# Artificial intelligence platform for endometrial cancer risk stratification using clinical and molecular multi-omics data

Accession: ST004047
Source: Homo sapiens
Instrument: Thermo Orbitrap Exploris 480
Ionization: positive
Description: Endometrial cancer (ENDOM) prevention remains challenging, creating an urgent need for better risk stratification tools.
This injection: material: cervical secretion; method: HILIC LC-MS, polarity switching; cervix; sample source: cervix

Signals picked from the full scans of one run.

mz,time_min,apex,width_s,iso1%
678.254,0.51,1.3e7,3,43
429.373,0.51,1.3e7,3,-
144.982,0.51,1.2e7,3,-
270.280,0.51,1.0e7,3,-
310.310,0.51,8.4e6,5,28
397.201,0.51,7.8e6,7,-
300.272,0.51,6.4e6,3,-
121.966,0.51,5.2e6,3,-
428.388,0.51,4.9e6,3,-
328.303,0.51,4.6e6,3,-
146.980,0.51,4.5e6,3,-
232.133,0.52,7.5e8,3,16
421.317,0.52,2.0e8,3,26
398.241,0.52,7.7e7,2,23
338.342,0.52,6.8e7,3,22
284.295,0.52,4.5e7,3,16
188.071,0.52,3.6e7,3,-
203.094,0.52,2.0e7,3,-
482.381,0.52,1.3e7,3,-
562.518,0.52,8.2e6,3,-
399.218,0.52,6.0e6,3,-
235.913,0.52,5.2e6,3,-
233.915,0.52,5.2e6,3,-
160.076,0.52,5.2e6,3,-
309.276,0.52,4.9e6,4,-
413.196,0.52,4.6e6,3,-
376.259,0.53,1.4e9,3,23
393.286,0.53,1.4e8,3,26
280.250,0.53,2.3e7,3,-
265.253,0.53,1.5e7,3,21
204.102,0.53,1.3e7,3,-
292.202,0.53,1.3e7,3,-
485.289,0.53,1.2e7,3,-
358.332,0.53,1.2e7,3,28
394.270,0.53,7.6e6,3,-
354.337,0.53,7.1e6,3,-
445.212,0.53,6.6e6,2,-
293.186,0.53,5.1e6,4,-
282.279,0.54,2.6e8,3,19
256.264,0.54,4.9e7,3,15
449.348,0.54,4.0e7,4,30
352.321,0.54,2.4e7,3,26
560.503,0.54,8.8e6,3,41
335.294,0.54,8.0e6,3,-
247.242,0.54,7.8e6,3,-
336.326,0.54,7.7e6,3,-
377.325,0.54,7.4e6,3,-
324.290,0.54,6.7e6,3,-
296.258,0.55,6.5e8,3,20
279.232,0.55,2.1e8,3,19
298.274,0.55,1.1e8,3,16
339.300,0.55,9.1e7,3,19
251.237,0.55,3.6e7,3,16
295.260,0.55,2.2e7,3,-
245.227,0.55,2.0e7,5,-
438.378,0.55,2.0e7,3,27
243.211,0.55,1.4e7,4,-
452.394,0.55,1.4e7,3,-
81.070,0.55,1.4e7,6,-
95.086,0.55,1.4e7,6,-
169.122,0.55,1.1e7,3,-
109.101,0.55,1.0e7,10,-
281.247,0.55,9.3e6,3,-
156.138,0.55,8.7e6,3,-
458.347,0.55,8.7e6,3,22
253.253,0.55,8.6e6,3,24
334.214,0.55,8.4e6,3,-
118.065,0.55,8.4e6,5,-
239.149,0.55,8.1e6,3,-
135.117,0.55,7.1e6,5,-
299.259,0.55,6.7e6,3,-
363.310,0.55,6.6e6,3,-
179.143,0.55,5.9e6,6,-
149.132,0.55,5.0e6,5,-
297.290,0.55,4.6e6,3,-
415.211,0.57,3.2e8,3,29
294.243,0.57,8.6e7,6,19
119.086,0.57,5.7e7,4,9
261.222,0.57,4.6e7,4,17
277.216,0.57,3.8e7,8,21
318.240,0.57,2.9e7,3,23
233.227,0.57,2.4e7,3,20
453.167,0.57,2.1e7,3,26
437.193,0.57,1.7e7,3,24
424.363,0.57,1.7e7,3,24
312.253,0.57,1.5e7,5,21
91.054,0.57,1.4e7,5,-
135.080,0.57,1.2e7,4,-
281.138,0.57,1.0e7,3,-
270.243,0.57,9.5e6,3,-
107.086,0.57,8.8e6,5,-
341.317,0.57,8.6e6,3,-
183.138,0.57,8.4e6,3,-
300.290,0.57,6.9e6,3,-
407.337,0.57,6.8e6,5,-
421.352,0.57,6.7e6,3,-
121.101,0.57,5.8e6,7,-
105.070,0.57,5.2e6,11,-
460.269,0.58,4.0e7,4,31
496.420,0.58,2.3e7,3,30
